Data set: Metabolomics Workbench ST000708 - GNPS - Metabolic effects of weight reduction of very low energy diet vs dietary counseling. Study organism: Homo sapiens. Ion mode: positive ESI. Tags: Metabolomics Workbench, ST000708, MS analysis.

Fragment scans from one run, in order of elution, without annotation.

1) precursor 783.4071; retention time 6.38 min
```
184.0723:100.0
185.0772:11.3
781.1082:3.1
```

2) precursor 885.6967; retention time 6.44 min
```
184.0740:14.4
784.5828:100.0
785.5907:12.5
786.5893:12.4
798.5621:2.2
798.6006:4.2
806.5674:2.4
825.5076:2.2
885.6837:12.7
```

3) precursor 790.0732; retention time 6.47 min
```
184.0723:22.1
605.5490:50.6
649.5209:41.7
730.4836:13.9
731.5950:16.2
732.5986:11.8
766.5815:11.9
773.5857:11.6
784.5770:10.8
790.0719:100.0
```

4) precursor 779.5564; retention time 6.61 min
```
478.3266:10.0
504.3428:12.0
505.3503:1.4
577.5206:4.1
596.5372:4.9
638.4286:1.5
651.4354:4.0
720.5288:7.4
739.4575:1.7
779.5590:100.0
```

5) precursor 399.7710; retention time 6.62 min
```
86.0994:4.7
124.9890:4.1
162.9497:3.6
163.0121:5.5
295.1903:11.0
321.2110:100.0
321.2544:2.2
399.7682:21.0
```

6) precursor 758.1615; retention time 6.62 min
```
125.0002:3.3
184.0730:100.0
185.0757:10.9
740.6282:3.7
```

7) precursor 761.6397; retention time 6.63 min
```
86.0974:4.4
124.9993:11.8
184.0721:100.0
184.8561:5.2
184.9612:6.4
185.0742:42.2
496.3367:3.7
497.3414:4.7
578.5203:2.9
759.1594:20.3
```

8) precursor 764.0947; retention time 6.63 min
```
124.9993:4.5
184.0732:100.0
185.0755:41.6
186.0770:30.0
187.0794:6.4
579.5304:28.4
760.5915:9.2
761.5865:7.4
762.1672:3.7
762.5739:5.9
```

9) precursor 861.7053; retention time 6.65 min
```
184.0717:15.4
760.5805:100.0
761.5847:10.4
762.5843:7.4
```

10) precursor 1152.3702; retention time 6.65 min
```
184.0743:21.7
760.5625:29.3
760.5869:69.9
761.5905:75.5
762.5909:32.1
782.5650:100.0
783.5460:44.5
783.5813:66.5
784.5649:53.2
1152.3868:47.6
```

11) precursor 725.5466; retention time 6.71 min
```
203.1807:5.8
279.2711:4.7
361.2733:81.6
362.2767:100.0
364.2599:58.2
365.2650:51.2
484.2852:7.0
485.2801:7.3
584.5132:57.0
707.5223:9.9
```

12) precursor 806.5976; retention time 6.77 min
```
124.9973:0.7
184.0739:15.7
502.3303:1.6
503.3419:0.8
504.3372:0.8
506.3593:2.0
507.3645:1.4
719.5652:1.3
786.5989:16.9
806.5953:100.0
```
